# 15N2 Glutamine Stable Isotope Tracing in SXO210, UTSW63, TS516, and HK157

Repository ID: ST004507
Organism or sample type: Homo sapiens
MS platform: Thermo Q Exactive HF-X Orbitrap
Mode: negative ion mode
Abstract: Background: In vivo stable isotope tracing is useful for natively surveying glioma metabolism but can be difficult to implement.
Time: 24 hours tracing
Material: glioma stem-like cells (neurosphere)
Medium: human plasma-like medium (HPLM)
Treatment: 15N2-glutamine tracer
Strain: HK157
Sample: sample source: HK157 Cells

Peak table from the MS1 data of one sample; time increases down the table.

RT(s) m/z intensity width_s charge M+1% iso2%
769 477.964 5.9e4 14 - - -
769 663.114 5.3e4 8 - - -
769 723.052 4.5e4 7 - - -
770 358.018 4.8e5 13 1 14 10
770 111.009 3.7e5 13 - - -
770 284.041 3.3e5 8 1 12 -
770 364.026 3.2e5 12 1 11 -
770 388.892 2.7e5 133 - - -
770 196.061 2.4e5 8 - - -
770 159.527 2.3e5 10 - - -
770 216.051 1.8e5 9 - - -
770 386.008 1.2e5 13 - - -
770 172.061 1.0e5 10 - - -
770 102.064 9.6e4 200 - - -
770 88.988 9.5e4 15 - - -
770 395.974 7.6e4 12 - - -
770 483.972 7.0e4 10 - - -
770 510.876 6.8e4 30 1 41 -
770 194.910 6.5e4 34 - - -
770 146.046 5.8e4 14 - - -
770 130.051 5.7e4 7 - - -
770 149.009 5.2e4 20 - - -
770 328.048 4.9e4 8 - - -
770 119.037 4.3e4 10 - - -
770 414.888 4.1e4 14 - - -
770 87.020 4.0e4 10 - - -
772 461.990 9.7e4 12 - - -
773 168.985 8.3e4 39 - - -
773 362.031 4.3e4 12 - - -
773 390.888 4.1e4 56 - - -
775 146.101 4.3e4 15 - - -
779 145.098 6.5e5 18 - - -
779 208.934 5.1e5 133 - - -
779 210.931 2.1e5 124 - - -
779 136.943 1.8e5 28 - - -
779 96.977 5.1e4 13 - - -
779 319.063 4.2e4 21 - - -
780 227.101 2.3e5 18 1 11 -
780 110.940 1.0e5 39 - - -
780 203.057 4.8e4 15 - - -
780 155.947 4.5e4 101 - - -
780 211.939 4.1e4 42 - - -
783 325.161 6.1e4 15 - - -
784 142.929 1.0e5 40 - - -
784 227.913 4.8e4 41 - - -
787 76.970 1.3e5 126 - - -
789 154.948 3.5e5 8 - - -
790 392.917 1.0e5 103 - - -
790 384.830 7.4e4 25 - - -
790 311.914 4.9e4 84 - - -
791 330.929 4.1e4 85 - - -
791 178.972 4.1e4 16 - - -
794 136.015 5.8e5 5 - - -
795 169.030 1.1e5 9 - - -
795 385.110 6.8e4 13 - - -
795 354.921 4.5e4 88 - - -
796 215.033 7.4e5 98 - - -
796 136.015 6.5e5 84 - - -
796 292.904 6.6e4 95 - - -
796 178.972 4.0e4 6 - - -
797 156.991 6.5e5 11 - - -
797 146.987 4.8e4 35 - - -
798 168.985 1.1e5 42 - - -
798 140.985 5.0e4 25 - - -
801 119.059 5.4e4 47 - - -
802 237.124 4.0e4 98 - - -
803 286.912 1.0e5 99 - - -
804 168.985 8.1e4 25 - - -
804 119.010 5.1e4 56 - - -
805 310.914 2.7e5 165 - - -
805 168.949 1.1e5 11 - - -
809 173.104 6.0e5 22 1 6 -
809 231.063 4.1e4 22 - - -
810 255.107 1.6e5 21 - - -
810 237.091 4.4e4 85 - - -
811 384.960 8.1e4 47 - - -
812 131.082 1.4e5 23 - - -
814 217.029 2.1e5 51 - - -
814 362.906 4.1e4 81 - - -
815 71.014 7.7e4 16 - - -
815 224.844 5.4e4 21 - - -
815 313.931 5.2e4 26 - - -
815 534.887 4.9e4 69 - - -
816 99.009 6.1e4 19 - - -
818 238.891 2.2e5 12 - - -
818 470.894 9.7e4 96 - - -
818 309.170 4.6e4 72 - - -
819 156.991 7.3e5 22 - - -
819 110.036 6.8e4 98 - - -
819 141.048 4.3e4 30 - - -
819 185.118 4.2e4 69 - - -
821 196.904 4.7e4 25 - - -
822 474.866 1.0e5 99 - - -
822 168.993 4.9e4 29 - - -
823 352.925 1.2e5 103 - - -
826 242.052 5.3e4 57 - - -
826 654.846 4.2e4 92 - - -
828 330.921 1.4e5 122 - - -
829 217.029 1.9e5 6 - - -
830 139.007 5.2e4 57 - - -
